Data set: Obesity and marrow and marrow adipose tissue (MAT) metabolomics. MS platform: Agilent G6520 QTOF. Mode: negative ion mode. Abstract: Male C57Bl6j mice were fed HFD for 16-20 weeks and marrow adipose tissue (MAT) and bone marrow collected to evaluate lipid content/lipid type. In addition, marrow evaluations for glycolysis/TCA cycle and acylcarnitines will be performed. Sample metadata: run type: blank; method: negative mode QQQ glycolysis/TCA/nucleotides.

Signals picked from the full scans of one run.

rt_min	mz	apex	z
20.03	256.237	1.2e3	-
20.03	339.035	8.8e2	-
20.04	232.925	2.3e4	-
20.04	286.913	1.5e4	-
20.06	208.935	9.0e3	-
20.06	346.877	1.8e3	1
20.06	327.018	1.2e3	-
20.08	310.903	4.5e3	-
20.09	162.839	2.7e3	-
20.09	444.241	1.4e3	1
20.09	352.860	1.3e3	-
20.09	365.891	1.2e3	-
20.11	290.907	9.9e2	-
20.11	530.324	9.6e2	-
20.11	412.826	8.7e2	-
20.13	366.889	2.7e3	-
20.13	505.281	9.5e2	-
20.14	291.086	1.4e3	-
20.16	209.935	1.2e3	-
20.16	513.297	1.1e3	-
20.18	515.287	1.1e3	-
20.19	487.285	5.3e3	-
20.19	154.948	4.1e3	-
20.19	337.899	8.7e2	-
20.21	199.805	1.0e3	-
20.26	249.976	1.2e3	-
20.29	488.285	1.8e3	-
20.29	530.318	9.4e2	-
20.31	489.280	3.0e3	-
20.33	504.298	9.6e2	-
20.36	418.229	8.4e2	-
20.39	372.972	7.0e3	-
20.39	59.015	3.9e3	-
20.39	129.020	2.0e3	-
20.39	147.030	1.1e3	-
20.39	374.970	8.8e2	-
20.41	191.020	8.5e4	1
20.41	111.009	1.1e4	1
20.41	411.079	2.1e3	1
20.41	371.975	1.9e3	-
20.41	293.998	1.3e3	-
20.41	450.949	1.1e3	-
20.41	374.974	8.4e2	-
20.43	294.994	4.8e3	1
20.44	173.003	2.0e3	-
20.46	490.284	1.1e3	-
20.46	116.072	8.7e2	-
20.48	373.973	1.4e3	-
20.51	59.014	3.2e3	-
20.51	291.086	1.1e3	-
20.52	196.977	1.5e3	-
20.54	198.955	9.8e2	-
20.54	474.844	9.5e2	-
20.54	635.359	8.5e2	-
20.56	461.270	5.1e3	-
20.56	311.906	1.3e3	-
20.61	515.285	1.2e3	-
20.61	530.321	1.1e3	-
20.61	343.997	9.8e2	-
20.61	490.282	8.4e2	-
20.62	59.014	3.0e3	-
20.62	365.889	1.1e3	-
20.66	446.239	8.6e2	-
20.67	470.257	1.0e3	-
20.67	209.934	1.0e3	-
20.69	370.870	2.4e3	-
20.69	407.282	1.7e3	1
20.69	268.903	1.3e3	-
20.71	463.268	2.2e3	-
20.71	337.901	1.1e3	-
20.74	294.890	1.2e3	-
20.77	327.018	1.1e3	-
20.79	164.836	1.1e3	-
20.81	59.014	1.9e3	-
20.81	257.932	1.1e3	-
20.86	160.842	2.9e3	-
20.86	504.297	9.7e2	-
21.01	330.922	9.2e2	-
21.06	327.018	9.2e2	-
21.15	233.925	3.9e3	-
21.15	462.271	1.6e3	-
21.15	311.907	1.3e3	-
21.15	293.892	1.3e3	-
21.15	504.304	1.1e3	-
21.15	290.908	9.5e2	-
21.15	348.876	8.5e2	-
21.17	292.893	4.9e3	-
21.17	474.844	9.6e2	-
21.17	256.235	9.6e2	-
21.17	284.269	8.5e2	-
21.19	258.922	2.9e3	-
21.19	407.281	1.4e3	-
21.19	289.910	1.0e3	-
21.19	442.868	9.6e2	-
21.19	490.281	9.4e2	-
21.20	505.279	8.6e2	-
21.25	314.906	9.7e2	-
21.29	352.859	1.3e3	-
21.34	515.288	1.1e3	-
21.42	504.294	9.2e2	-
21.44	426.021	8.5e2	-
21.62	337.900	9.9e2	-
21.70	257.926	8.4e2	-
21.72	289.909	1.1e3	-
21.78	504.298	8.4e2	-
21.83	312.907	2.3e3	-
21.92	325.020	1.4e3	-
21.92	504.295	9.5e2	-
21.97	330.923	9.1e2	-
22.00	343.996	1.9e3	1
22.00	59.014	1.1e3	-
22.02	198.954	8.8e2	-
22.03	268.902	9.3e2	-
22.05	289.911	1.0e3	-
22.07	462.268	9.2e2	-
22.08	501.269	9.3e2	-
22.10	412.825	8.6e2	-
22.10	257.929	8.4e2	-
22.18	335.903	8.4e2	-
22.28	346.878	1.1e3	-
22.28	488.290	1.0e3	-
22.37	325.021	1.2e3	-
22.38	314.907	1.1e3	-
22.38	337.897	8.8e2	-
22.38	473.268	8.6e2	-
22.42	311.906	1.2e3	-
22.42	291.085	8.6e2	-
22.45	488.285	1.2e3	-
22.53	59.015	3.8e3	-
22.58	174.956	1.0e3	-
22.71	337.900	8.8e2	-
22.75	444.243	8.8e2	-
22.80	59.014	1.0e3	-
22.81	294.892	9.2e2	-
22.85	462.267	9.5e2	-
22.98	191.022	1.3e3	-
23.14	281.249	1.4e3	-
23.16	433.297	9.4e2	-
23.16	462.273	9.3e2	-
23.24	293.892	1.0e3	-
23.28	59.014	9.5e2	-
23.31	247.044	1.1e3	-
23.56	462.269	8.5e2	-
23.59	325.018	1.2e3	-
23.66	412.826	8.4e2	-
23.71	281.251	9.6e2	-
23.74	198.955	9.8e2	-
23.82	257.927	9.1e2	-
23.82	268.900	8.5e2	-
23.96	503.280	8.5e2	-
24.04	325.019	1.1e3	-
24.04	293.890	1.0e3	-
24.06	174.957	1.0e3	-
24.06	314.906	8.7e2	-
24.17	311.906	1.1e3	-
24.19	247.042	1.4e3	-
24.21	59.015	2.5e3	-
24.24	463.268	1.0e3	-
24.50	128.036	1.8e3	-
24.50	330.920	9.1e2	-
24.52	293.890	9.0e2	-
24.59	365.891	8.8e2	-
24.70	59.014	1.7e3	-
24.70	335.903	1.1e3	-
24.74	281.248	1.1e3	-
24.74	311.906	1.1e3	-
24.74	503.278	9.0e2	-
24.74	290.906	8.9e2	-
24.85	247.041	1.2e3	-
24.87	534.810	9.1e2	1
24.94	59.015	1.7e3	-
24.94	174.955	1.2e3	-
25.02	294.890	9.2e2	-
25.08	247.040	1.3e3	-
25.10	474.843	1.3e3	-
25.15	337.900	1.3e3	-
25.15	191.020	1.2e3	-
25.18	311.907	1.1e3	-
25.20	396.867	2.8e3	-
25.20	352.859	1.2e3	1
25.20	291.086	1.1e3	-
25.20	281.249	9.9e2	-
25.30	59.014	2.0e3	-
25.30	338.897	9.5e2	-
25.42	314.908	8.9e2	-
25.42	257.926	8.9e2	-
25.47	59.014	2.4e3	-
25.53	172.958	1.1e4	-
25.53	293.892	1.3e3	-
25.53	338.898	9.2e2	-
25.63	412.827	1.1e3	-
25.76	257.930	9.1e2	-
25.86	59.015	2.6e3	-
25.95	291.086	8.4e2	-
26.06	474.845	1.5e3	-
26.08	314.907	8.9e2	-
26.08	330.921	8.6e2	-
26.20	336.900	4.2e3	-
26.29	294.891	9.7e2	-
26.34	335.904	1.1e3	-
26.39	293.896	8.8e2	-
26.41	330.922	9.8e2	-
26.41	337.903	9.3e2	-
26.44	59.014	3.7e3	-
26.44	534.814	8.4e2	-
26.56	312.908	1.8e3	-
26.56	398.865	8.5e2	-
26.59	330.921	9.1e2	-
26.69	173.958	1.5e3	-
26.71	337.901	9.3e2	-
26.83	503.281	1.3e3	-
26.96	162.839	1.0e3	-
26.99	488.285	1.8e3	-
26.99	444.241	1.0e3	-
26.99	198.955	9.0e2	-
27.04	330.982	1.3e3	-
27.07	501.267	1.1e3	-
27.07	513.299	1.0e3	1
27.11	380.979	1.8e3	-
27.11	230.987	1.3e3	-
27.12	430.975	1.3e3	-
27.12	249.975	1.1e3	-
27.12	515.285	1.0e3	-
27.14	160.842	1.1e3	-
27.14	517.289	8.4e2	-
27.17	330.980	1.3e3	-
27.19	248.974	3.5e4	-
27.19	463.270	1.9e3	1
27.21	287.914	1.5e3	-
27.22	503.278	2.0e3	-
27.22	280.984	1.3e3	-
27.22	635.359	8.9e2	-
27.22	311.910	8.9e2	-
27.24	281.252	9.6e2	-
27.26	421.228	2.7e3	1
27.26	433.297	2.3e3	-
27.26	488.289	1.7e3	-
27.26	265.150	1.3e3	-
27.26	470.257	1.0e3	-
27.26	195.811	1.0e3	-
27.27	265.146	1.2e3	-
27.27	473.270	9.8e2	-
27.29	444.243	1.3e3	-
27.29	227.202	1.0e3	-
27.32	487.285	5.4e3	-
27.32	461.271	4.3e3	1
27.32	241.220	1.1e3	-
27.32	297.154	1.0e3	-
27.34	311.171	2.0e3	1
27.34	256.238	1.7e3	-
27.34	434.299	9.0e2	-
27.36	407.282	1.8e3	-
27.37	517.274	8.5e2	-
27.39	489.280	3.2e3	-
27.39	325.185	1.4e3	-
27.39	504.300	9.9e2	-
27.41	207.070	2.6e3	-
27.41	281.249	1.8e3	-
27.41	168.990	1.0e3	-
27.47	380.976	1.3e3	-
27.59	530.323	1.0e3	-
27.65	59.015	3.4e3	-
27.70	284.269	1.2e3	-
27.79	513.297	9.8e2	-
27.80	529.294	1.1e3	-
27.82	197.808	1.3e3	-
27.82	327.021	9.0e2	-
27.84	501.268	1.2e3	-
27.87	290.908	1.0e3	-
27.87	293.890	9.1e2	-
27.90	515.288	8.8e2	-
27.97	515.281	9.2e2	-
27.97	337.899	9.1e2	-
28.02	59.014	4.2e3	-
28.02	209.935	1.1e3	-
28.07	366.888	2.0e3	-
28.07	174.956	1.3e3	-
28.07	352.859	9.8e2	-
28.07	330.977	9.0e2	-
28.09	287.913	2.3e3	-
28.09	346.879	1.2e3	-
28.09	330.921	9.8e2	-
28.10	345.091	1.2e3	-
28.10	335.904	1.1e3	-
28.10	294.891	9.5e2	-
28.12	339.035	1.1e3	-
28.17	325.183	9.2e2	-
28.22	279.234	1.0e3	-
28.30	290.909	8.4e2	-
28.32	268.902	1.5e3	-
28.32	488.283	1.4e3	-
28.32	289.910	1.0e3	-
28.32	294.888	9.5e2	-
28.33	312.908	2.2e3	-
28.33	257.927	8.4e2	-
28.35	234.924	3.1e3	-
28.37	462.267	9.9e2	-
28.38	336.900	3.1e3	-
28.42	470.260	8.7e2	-
28.50	396.866	1.7e3	-
28.55	365.890	9.3e2	-
28.58	290.907	9.0e2	-
28.63	470.255	9.2e2	-
28.67	311.907	1.2e3	-
28.68	59.014	1.8e3	-
28.68	256.237	1.5e3	-
28.68	327.017	1.1e3	-
28.68	515.290	9.0e2	-
28.70	293.892	1.0e3	-
28.75	365.894	8.9e2	-
28.77	311.907	1.1e3	-
28.78	370.870	1.9e3	-
28.81	311.171	8.7e2	-
28.88	345.092	9.4e2	-
28.88	515.284	8.8e2	-
28.93	470.258	9.2e2	-
28.95	335.904	9.4e2	-
29.01	462.271	8.4e2	-
29.03	488.285	9.8e2	-
29.03	330.920	8.7e2	-
29.10	160.842	1.5e3	-
29.15	345.091	9.5e2	-
29.20	59.014	2.0e3	-
29.28	274.055	1.0e3	-
29.33	337.901	8.9e2	-
29.35	274.053	8.9e2	-
29.46	470.256	8.8e2	-
29.58	174.956	9.0e2	-
29.66	59.014	1.6e3	-
29.66	515.286	8.4e2	-
29.68	339.036	1.2e3	-
29.68	284.269	1.1e3	-
29.68	346.879	9.8e2	-
29.69	352.859	8.8e2	-
29.79	327.017	8.8e2	-
29.79	529.295	8.7e2	-
29.81	311.170	1.1e3	-
29.81	365.891	1.0e3	-
29.84	501.266	8.7e2	-
29.86	421.227	1.0e3	-
29.86	279.234	9.9e2	-
30.03	311.907	8.4e2	-
30.08	327.018	1.2e3	-
30.09	421.231	9.6e2	-
30.14	59.014	1.0e3	-
30.27	488.280	8.9e2	-
30.27	330.922	8.9e2	-
30.27	345.095	8.7e2	-
30.36	503.276	1.1e3	-
30.41	116.070	8.4e2	-
30.44	284.267	1.0e3	-
30.51	59.014	9.3e2	-
30.51	195.811	8.6e2	-
30.59	289.910	9.7e2	-
30.62	284.270	8.7e2	-
30.82	327.016	8.8e2	-
30.85	311.172	8.5e2	-
30.94	279.234	9.0e2	-
31.05	289.909	8.8e2	-
31.09	311.904	1.0e3	-
31.19	487.284	1.8e3	1
31.19	209.935	8.7e2	-
31.20	284.268	1.2e3	-
31.24	59.014	1.6e3	-
31.29	134.896	9.3e2	-
31.32	421.224	8.8e2	-
31.38	268.906	9.2e2	-
31.40	174.956	8.7e2	-
31.45	421.228	8.7e2	-
31.57	256.236	1.2e3	-
31.58	249.975	1.3e3	-
31.58	195.811	1.0e3	-
31.68	234.925	2.0e3	-
31.72	59.015	1.9e3	-
31.73	256.238	1.0e3	-
31.80	366.888	1.5e3	-
31.83	234.923	2.4e3	-
31.83	268.902	1.6e3	-
31.83	249.976	1.2e3	-
31.98	327.018	1.0e3	-
31.98	59.014	8.5e2	-
32.10	256.238	1.4e3	-
32.21	279.234	1.0e3	-
32.30	339.035	8.8e2	-
32.35	162.839	1.5e3	-
32.40	312.908	1.3e3	-
32.45	176.046	8.9e2	-
32.55	249.975	1.3e3	-
32.55	194.906	9.3e2	-
32.65	327.018	8.5e2	-
32.81	249.113	8.5e2	-
33.13	249.115	9.2e2	-
33.72	249.110	1.1e3	-
33.74	312.908	1.1e3	-
33.91	279.233	1.1e3	-
34.00	249.116	9.4e2	-
34.25	281.250	1.9e3	-
34.29	209.935	8.5e2	-
